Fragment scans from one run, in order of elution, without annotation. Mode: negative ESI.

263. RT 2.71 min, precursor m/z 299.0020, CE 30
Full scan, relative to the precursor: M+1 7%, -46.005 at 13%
(99.924, 0.314), (115.919, 0.416), (116.927, 0.135), (144.922, 0.255), (181.011, 0.293)
(181.896, 0.205), (183.912, 0.342), (187.941, 0.864), (197.006, 0.134), (209.005, 0.389)
(225.001, 0.560), (231.931, 0.394), (252.996, 1.000), (271.008, 0.569)

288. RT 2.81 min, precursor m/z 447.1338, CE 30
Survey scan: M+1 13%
(78.958, 0.044), (98.981, 0.019), (99.924, 0.027), (103.919, 0.031), (125.154, 0.019)
(130.991, 0.071), (134.948, 0.020), (144.991, 0.025), (146.937, 0.031), (148.999, 0.051)
(174.955, 0.063), (194.988, 0.019), (294.948, 0.023), (447.133, 1.000)

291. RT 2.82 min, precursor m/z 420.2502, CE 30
(99.924, 0.044), (102.947, 0.173), (103.919, 0.072), (146.937, 0.363), (174.954, 0.040)
(190.928, 0.105), (206.972, 0.043), (218.868, 0.052), (236.877, 0.053), (262.859, 0.037)
(280.868, 0.052), (352.854, 0.065), (374.244, 1.000), (375.248, 0.213)

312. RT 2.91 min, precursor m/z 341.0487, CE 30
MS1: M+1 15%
(102.947, 0.252), (103.919, 0.146), (146.937, 0.422), (204.993, 0.151), (210.949, 0.114)
(223.058, 0.323), (224.860, 0.137), (239.053, 0.199), (251.054, 0.447), (267.048, 0.449)
(268.850, 0.120), (295.042, 0.835), (313.054, 1.000), (314.058, 0.119)

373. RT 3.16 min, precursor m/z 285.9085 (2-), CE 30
(91.574, 0.055), (103.919, 0.044), (147.891, 0.038), (166.909, 0.107), (181.896, 0.189)
(182.904, 0.034), (182.953, 0.035), (183.912, 1.000), (184.913, 0.039), (195.914, 0.040)
(201.923, 0.071), (239.902, 0.107), (257.914, 0.178)

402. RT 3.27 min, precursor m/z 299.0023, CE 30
(99.924, 0.256), (103.919, 0.135), (115.919, 0.244), (136.908, 0.140), (144.921, 0.129)
(181.011, 0.148), (181.897, 0.223), (183.912, 0.347), (187.941, 0.586), (209.006, 0.323)
(225.001, 0.475), (231.931, 0.170), (252.996, 1.000), (271.007, 0.772)

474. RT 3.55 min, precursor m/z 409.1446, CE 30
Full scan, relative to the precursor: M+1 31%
(102.948, 0.149), (146.937, 0.277), (178.976, 0.205), (224.861, 0.232), (268.850, 0.338)
(280.052, 0.270), (298.064, 0.179), (308.880, 0.127), (312.840, 0.183), (352.075, 0.865)
(352.870, 0.139), (353.078, 0.242), (355.133, 0.180), (409.144, 1.000)

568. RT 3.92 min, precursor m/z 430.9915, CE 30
(415.735, 1.000)

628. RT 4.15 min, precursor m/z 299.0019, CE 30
(99.924, 0.139), (115.919, 0.201), (136.909, 0.175), (150.981, 0.135), (181.011, 0.360)
(181.896, 0.315), (183.912, 0.416), (187.941, 0.448), (209.006, 0.431), (210.949, 0.183)
(225.001, 0.740), (231.931, 0.134), (252.996, 1.000), (271.007, 0.904)

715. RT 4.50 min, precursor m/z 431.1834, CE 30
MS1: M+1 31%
(99.924, 0.426), (105.139, 0.302), (174.955, 0.599), (230.984, 0.427), (234.913, 0.666)
(294.946, 1.000), (296.913, 0.334), (374.800, 0.331), (420.836, 0.430)

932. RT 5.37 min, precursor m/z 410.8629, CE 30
(547.073, 0.493), (1339.383, 0.678), (2775.838, 0.687), (4141.004, 0.969), (5641.841, 1.000)

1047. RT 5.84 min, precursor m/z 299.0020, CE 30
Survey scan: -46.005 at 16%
(115.919, 0.157), (136.909, 0.231), (165.016, 0.130), (181.011, 0.262), (181.896, 0.246)
(183.912, 0.407), (187.941, 0.400), (209.006, 0.617), (209.970, 0.131), (225.001, 0.692)
(231.931, 0.160), (252.957, 0.149), (252.996, 1.000), (271.007, 0.740)

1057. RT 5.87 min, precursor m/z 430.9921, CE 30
(645.201, 0.592), (694.935, 0.716), (1132.914, 0.579), (2850.458, 0.833), (3861.385, 1.000)

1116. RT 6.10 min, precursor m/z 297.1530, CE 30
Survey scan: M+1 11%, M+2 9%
(94.993, 0.070), (106.991, 0.044), (144.990, 0.054), (182.954, 0.114), (183.010, 0.131)
(183.137, 0.049), (190.921, 0.052), (196.933, 0.049), (206.917, 0.045), (213.840, 0.058)
(228.961, 0.056), (250.907, 0.045), (268.919, 0.058), (297.152, 1.000)

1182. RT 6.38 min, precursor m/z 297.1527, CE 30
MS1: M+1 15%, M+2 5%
(94.993, 0.045), (106.991, 0.022), (144.990, 0.041), (178.921, 0.030), (182.954, 0.076)
(183.011, 0.117), (183.138, 0.059), (190.921, 0.036), (206.917, 0.034), (210.949, 0.027)
(213.842, 0.028), (222.912, 0.025), (240.921, 0.027), (297.153, 1.000)

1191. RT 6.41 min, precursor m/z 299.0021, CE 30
(103.918, 0.122), (115.919, 0.191), (136.908, 0.141), (165.016, 0.192), (181.011, 0.223)
(181.897, 0.182), (183.913, 0.328), (187.941, 0.321), (209.007, 0.425), (209.970, 0.140)
(210.949, 0.131), (225.001, 0.615), (252.996, 1.000), (271.006, 0.820)

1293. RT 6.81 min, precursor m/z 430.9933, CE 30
(430.990, 0.540), (2371.064, 0.707), (2725.772, 0.670), (5173.369, 1.000)

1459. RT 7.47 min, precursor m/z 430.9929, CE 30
(956.961, 0.492), (1353.993, 0.489), (2037.847, 0.575), (3671.413, 0.688), (3815.541, 0.641)
(5927.111, 1.000)

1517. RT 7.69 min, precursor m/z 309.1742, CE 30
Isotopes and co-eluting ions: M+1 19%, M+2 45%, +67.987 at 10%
(87.924, 0.041), (96.959, 0.298), (102.947, 0.142), (103.919, 0.159), (134.987, 0.094)
(146.937, 0.264), (174.877, 0.071), (178.977, 0.215), (193.859, 0.047), (212.878, 0.047)
(218.868, 0.041), (236.879, 0.083), (280.868, 0.049), (309.174, 1.000)

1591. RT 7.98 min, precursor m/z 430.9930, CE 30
(644.835, 0.635), (993.644, 0.504), (1000.505, 0.606), (1523.384, 0.597), (2637.098, 1.000)
(3368.017, 0.713), (4068.502, 0.726)

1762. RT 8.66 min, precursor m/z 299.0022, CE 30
(115.919, 0.166), (136.908, 0.313), (165.016, 0.231), (181.011, 0.346), (181.897, 0.179)
(183.912, 0.308), (187.941, 0.249), (197.006, 0.098), (209.006, 0.536), (225.001, 0.596)
(231.931, 0.113), (252.958, 0.156), (252.996, 1.000), (271.007, 0.790)

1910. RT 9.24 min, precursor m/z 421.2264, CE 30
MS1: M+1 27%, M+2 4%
(80.964, 1.000), (102.947, 0.134), (103.919, 0.049), (146.937, 0.288), (190.927, 0.073)
(262.856, 0.030), (280.867, 0.031), (352.853, 0.030), (421.226, 0.368)

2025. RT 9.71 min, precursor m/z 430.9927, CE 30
(483.855, 0.515), (492.779, 0.409), (932.374, 0.527), (2109.961, 0.598), (2841.680, 1.000)
(2885.987, 0.746)

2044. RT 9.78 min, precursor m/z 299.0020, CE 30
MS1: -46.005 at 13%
(115.919, 0.156), (136.908, 0.217), (165.016, 0.168), (181.010, 0.388), (181.896, 0.268)
(183.912, 0.428), (187.941, 0.298), (197.006, 0.219), (209.005, 0.704), (210.949, 0.143)
(225.001, 0.724), (231.931, 0.142), (252.996, 1.000), (271.007, 0.755)

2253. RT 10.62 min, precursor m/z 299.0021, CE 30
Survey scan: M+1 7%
(115.919, 0.124), (136.908, 0.126), (165.015, 0.141), (181.011, 0.395), (181.897, 0.153)
(183.912, 0.416), (187.942, 0.343), (194.823, 0.137), (209.006, 0.688), (210.950, 0.140)
(225.001, 0.669), (252.958, 0.161), (252.996, 1.000), (271.007, 0.881)

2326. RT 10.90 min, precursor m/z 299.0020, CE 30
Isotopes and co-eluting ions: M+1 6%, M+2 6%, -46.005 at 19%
(99.924, 0.151), (103.919, 0.117), (136.908, 0.176), (165.016, 0.105), (181.011, 0.352)
(181.896, 0.217), (183.912, 0.384), (187.940, 0.372), (209.006, 0.601), (225.001, 0.733)
(252.957, 0.115), (252.996, 1.000), (253.960, 0.104), (271.007, 0.928)

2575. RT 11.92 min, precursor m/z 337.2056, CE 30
(87.924, 0.035), (102.947, 0.692), (103.919, 0.099), (146.937, 1.000), (147.939, 0.050)
(190.928, 0.176), (337.205, 0.107)

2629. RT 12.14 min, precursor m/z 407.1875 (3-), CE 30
(90.932, 0.057), (91.576, 0.115), (102.947, 0.101), (132.537, 0.036), (146.937, 0.270)
(150.334, 0.037), (174.954, 0.047), (190.927, 0.077), (251.915, 0.054), (323.898, 0.042)
(339.199, 1.000), (340.202, 0.119), (403.270, 0.038), (620.813, 0.044)

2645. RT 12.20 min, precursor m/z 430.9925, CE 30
(484.474, 0.575), (540.086, 0.514), (778.118, 0.562), (794.626, 0.511), (817.193, 0.604)
(879.299, 0.517), (1389.390, 0.626), (1537.860, 0.598), (2129.657, 0.738), (2637.259, 1.000)
(4598.881, 0.836)

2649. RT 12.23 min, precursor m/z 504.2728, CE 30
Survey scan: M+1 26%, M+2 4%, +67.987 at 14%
(102.947, 0.073), (140.010, 0.091), (146.937, 0.095), (174.955, 0.050), (190.927, 0.065)
(196.038, 0.042), (206.973, 0.035), (279.233, 1.000), (280.237, 0.170), (361.771, 0.032)
(478.235, 0.036), (504.272, 0.054)

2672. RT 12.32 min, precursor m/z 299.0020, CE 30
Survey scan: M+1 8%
(99.924, 0.126), (115.919, 0.176), (165.016, 0.143), (181.011, 0.284), (181.896, 0.181)
(183.912, 0.407), (187.941, 0.393), (197.006, 0.133), (209.006, 0.561), (210.949, 0.130)
(225.001, 0.668), (252.996, 1.000), (253.998, 0.149), (271.007, 0.815)

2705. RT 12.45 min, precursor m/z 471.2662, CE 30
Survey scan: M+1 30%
(103.919, 0.035), (107.957, 0.023), (136.908, 0.048), (144.943, 0.024), (145.940, 0.049)
(146.937, 0.071), (174.955, 0.088), (180.900, 0.040), (190.928, 0.040), (233.052, 0.022)
(334.880, 0.024), (462.538, 0.024), (463.819, 0.023), (471.266, 1.000)

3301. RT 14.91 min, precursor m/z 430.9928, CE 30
(498.987, 0.557), (873.904, 0.582), (932.372, 0.644), (971.044, 0.670), (1064.250, 0.671)
(1088.989, 0.620), (1093.994, 0.646), (1405.752, 0.731), (2775.461, 1.000), (2821.195, 0.822)
(3283.729, 0.838), (3662.200, 0.841)

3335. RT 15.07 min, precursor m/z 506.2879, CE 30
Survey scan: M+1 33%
(103.919, 0.072), (140.011, 0.072), (146.938, 0.050), (174.956, 0.074), (221.075, 0.042)
(281.248, 1.000), (282.251, 0.151), (307.855, 0.047), (376.217, 0.042), (477.889, 0.049)
(506.284, 0.069)

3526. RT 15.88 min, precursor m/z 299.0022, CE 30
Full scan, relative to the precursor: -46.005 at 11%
(99.924, 0.190), (115.919, 0.124), (116.927, 0.129), (165.016, 0.194), (181.010, 0.312)
(181.897, 0.171), (183.912, 0.335), (187.941, 0.340), (197.006, 0.145), (209.005, 0.487)
(225.001, 0.628), (231.933, 0.102), (252.996, 1.000), (271.007, 0.733)

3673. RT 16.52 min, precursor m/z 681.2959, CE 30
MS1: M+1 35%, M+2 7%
(54.897, 0.214), (61.992, 0.232), (78.958, 0.868), (174.955, 0.347), (177.816, 0.251)
(278.954, 0.233), (301.334, 0.327), (484.794, 0.371), (653.294, 0.546), (654.300, 0.371)
(681.292, 1.000)

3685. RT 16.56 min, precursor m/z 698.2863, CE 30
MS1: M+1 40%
(61.987, 1.000), (85.926, 0.050), (129.121, 0.060), (146.936, 0.104), (174.955, 0.084)
(473.236, 0.063), (516.565, 0.064)

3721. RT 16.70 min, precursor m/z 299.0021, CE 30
(99.924, 0.169), (103.919, 0.084), (115.919, 0.182), (181.010, 0.254), (181.896, 0.213)
(183.912, 0.376), (187.941, 0.323), (194.823, 0.088), (197.006, 0.201), (209.006, 0.542)
(225.001, 0.500), (252.957, 0.098), (252.996, 1.000), (271.007, 0.736)

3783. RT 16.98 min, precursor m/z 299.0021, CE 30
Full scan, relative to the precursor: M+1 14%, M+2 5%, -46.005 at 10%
(99.924, 0.148), (103.919, 0.125), (136.908, 0.194), (165.016, 0.215), (181.011, 0.372)
(181.897, 0.291), (183.913, 0.480), (187.940, 0.298), (197.005, 0.124), (209.006, 0.530)
(225.001, 0.552), (231.932, 0.148), (252.996, 1.000), (271.006, 0.758)

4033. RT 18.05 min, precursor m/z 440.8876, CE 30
(533.355, 0.631), (577.885, 0.616), (586.043, 0.613), (738.023, 0.631), (813.403, 0.754)
(849.707, 0.633), (1038.542, 0.688), (1655.640, 0.858), (2852.871, 0.868), (4455.632, 1.000)

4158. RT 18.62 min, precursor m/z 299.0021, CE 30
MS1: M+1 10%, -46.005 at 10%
(99.924, 0.128), (115.919, 0.146), (136.908, 0.157), (144.923, 0.097), (181.011, 0.322)
(181.897, 0.162), (183.912, 0.481), (187.941, 0.278), (197.006, 0.132), (209.006, 0.470)
(225.001, 0.576), (231.931, 0.117), (252.996, 1.000), (271.007, 0.741)

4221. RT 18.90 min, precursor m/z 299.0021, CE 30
(99.924, 0.127), (115.919, 0.152), (165.016, 0.181), (181.010, 0.269), (181.896, 0.258)
(183.912, 0.449), (187.941, 0.384), (197.006, 0.106), (209.006, 0.464), (225.001, 0.602)
(231.931, 0.105), (252.958, 0.156), (252.996, 1.000), (271.007, 0.683)

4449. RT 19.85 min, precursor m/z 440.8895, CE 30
(495.469, 0.532), (745.112, 0.585), (1377.221, 0.881), (1900.426, 0.775), (2062.692, 0.800)
(2801.828, 0.839), (3015.744, 0.920), (3738.683, 1.000), (3799.467, 0.987), (4043.097, 0.957)
(5489.099, 0.934)

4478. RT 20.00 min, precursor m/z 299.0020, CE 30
(115.919, 0.182), (165.016, 0.084), (181.011, 0.292), (181.896, 0.177), (182.953, 0.097)
(183.912, 0.426), (187.941, 0.322), (197.007, 0.094), (209.006, 0.471), (225.001, 0.627)
(231.932, 0.091), (252.996, 1.000), (271.007, 0.624), (272.009, 0.078)

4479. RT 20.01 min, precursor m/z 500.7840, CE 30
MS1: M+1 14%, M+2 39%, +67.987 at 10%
(57.725, 0.245), (76.305, 0.239), (90.865, 0.238), (91.576, 1.000), (174.954, 0.276)
(238.910, 0.269)

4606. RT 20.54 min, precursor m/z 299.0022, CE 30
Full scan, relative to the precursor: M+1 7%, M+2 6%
(99.924, 0.130), (115.919, 0.162), (181.011, 0.323), (181.896, 0.230), (182.954, 0.194)
(183.912, 0.542), (187.941, 0.332), (197.007, 0.125), (209.006, 0.565), (209.968, 0.097)
(225.001, 0.648), (252.956, 0.102), (252.996, 1.000), (271.007, 0.654)

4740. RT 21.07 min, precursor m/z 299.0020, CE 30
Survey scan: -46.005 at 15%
(99.924, 0.133), (115.919, 0.181), (143.951, 0.133), (150.914, 0.110), (165.016, 0.126)
(181.010, 0.345), (181.896, 0.259), (183.912, 0.481), (187.941, 0.231), (197.006, 0.213)
(209.006, 0.633), (225.001, 0.702), (252.996, 1.000), (271.007, 0.777)

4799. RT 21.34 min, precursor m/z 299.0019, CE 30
(99.924, 0.125), (115.919, 0.140), (136.908, 0.078), (165.016, 0.091), (181.011, 0.219)
(181.897, 0.136), (183.912, 0.424), (187.940, 0.245), (197.006, 0.121), (209.006, 0.421)
(225.001, 0.577), (231.930, 0.078), (252.997, 1.000), (271.006, 0.718)

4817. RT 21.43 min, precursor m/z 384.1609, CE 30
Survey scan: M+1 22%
(60.084, 0.204), (99.924, 0.807), (112.984, 0.261), (115.919, 0.723), (116.927, 1.000)
(164.926, 0.359), (183.913, 0.409), (255.232, 0.639), (266.855, 0.405), (269.045, 0.254)
(310.844, 0.261), (378.142, 0.288)

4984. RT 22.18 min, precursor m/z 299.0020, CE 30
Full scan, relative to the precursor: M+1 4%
(99.924, 0.193), (115.919, 0.205), (165.016, 0.153), (181.011, 0.284), (181.896, 0.233)
(183.912, 0.641), (187.941, 0.377), (197.005, 0.113), (209.006, 0.542), (225.000, 0.521)
(231.930, 0.176), (252.996, 1.000), (253.997, 0.119), (271.006, 0.646)

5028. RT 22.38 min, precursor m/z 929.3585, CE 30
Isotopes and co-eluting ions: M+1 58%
(78.958, 0.702), (99.133, 0.372), (105.111, 0.360), (341.996, 0.459), (929.367, 1.000)

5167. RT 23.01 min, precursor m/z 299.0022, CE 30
(99.924, 0.150), (136.908, 0.175), (143.950, 0.111), (181.011, 0.264), (181.896, 0.270)
(182.953, 0.110), (183.912, 0.507), (187.941, 0.298), (197.006, 0.182), (209.006, 0.503)
(225.001, 0.597), (231.931, 0.140), (252.996, 1.000), (271.007, 0.841)

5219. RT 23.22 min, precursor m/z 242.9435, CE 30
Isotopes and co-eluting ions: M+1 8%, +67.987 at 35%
(78.958, 0.037), (115.919, 0.067), (118.965, 0.053), (130.982, 0.067), (146.960, 1.000)
(152.903, 0.043), (152.979, 0.034), (158.977, 0.057), (174.955, 0.979), (175.958, 0.031)
(189.007, 0.167), (196.970, 0.041)

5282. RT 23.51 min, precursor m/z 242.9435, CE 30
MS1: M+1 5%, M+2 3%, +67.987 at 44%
(115.919, 0.054), (118.965, 0.046), (130.982, 0.040), (146.960, 0.965), (152.903, 0.031)
(158.976, 0.043), (174.955, 1.000), (189.007, 0.184), (196.970, 0.048)

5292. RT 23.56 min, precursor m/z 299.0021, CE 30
(99.924, 0.225), (115.919, 0.192), (165.015, 0.156), (181.010, 0.252), (181.896, 0.202)
(183.912, 0.716), (187.941, 0.478), (197.007, 0.178), (209.006, 0.493), (210.949, 0.218)
(225.001, 0.680), (231.931, 0.145), (252.996, 1.000), (271.006, 0.872)

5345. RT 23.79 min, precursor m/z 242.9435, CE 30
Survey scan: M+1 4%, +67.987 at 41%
(115.919, 0.049), (118.965, 0.065), (130.982, 0.046), (146.960, 1.000), (174.955, 0.924)
(189.007, 0.180), (196.969, 0.044)

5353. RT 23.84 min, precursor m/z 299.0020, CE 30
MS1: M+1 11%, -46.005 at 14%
(99.924, 0.116), (115.919, 0.112), (144.923, 0.119), (165.016, 0.131), (181.011, 0.364)
(181.897, 0.214), (183.912, 0.519), (187.940, 0.308), (194.822, 0.113), (209.007, 0.506)
(225.001, 0.546), (231.930, 0.141), (252.996, 1.000), (271.007, 0.817)

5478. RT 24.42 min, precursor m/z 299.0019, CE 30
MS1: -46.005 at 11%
(92.918, 0.154), (99.924, 0.181), (136.908, 0.277), (181.011, 0.311), (181.896, 0.239)
(183.912, 0.646), (187.941, 0.443), (194.823, 0.182), (197.006, 0.189), (209.006, 0.447)
(225.000, 0.533), (231.932, 0.174), (252.996, 1.000), (271.006, 0.801)

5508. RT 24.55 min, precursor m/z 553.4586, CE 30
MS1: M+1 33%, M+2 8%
(75.076, 0.374), (102.947, 0.331), (112.984, 0.370), (170.117, 1.000), (212.210, 0.328)
(292.941, 0.354), (336.326, 0.758)

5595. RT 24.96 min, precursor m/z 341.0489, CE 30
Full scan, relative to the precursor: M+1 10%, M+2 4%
(145.940, 0.233), (146.937, 0.110), (207.063, 0.174), (210.949, 0.196), (223.058, 0.388)
(224.861, 0.105), (225.000, 0.103), (239.053, 0.186), (251.054, 0.600), (267.049, 0.538)
(268.852, 0.099), (295.043, 1.000), (296.044, 0.102), (313.054, 0.971)

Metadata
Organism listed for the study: Reticulitermes speratus
Acquired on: Q Exactive
Sample: organism: Reticulitermes speratus; isolate: SQMC_MT552; tissue: Secondary queen midgut content; sex: female
Accession: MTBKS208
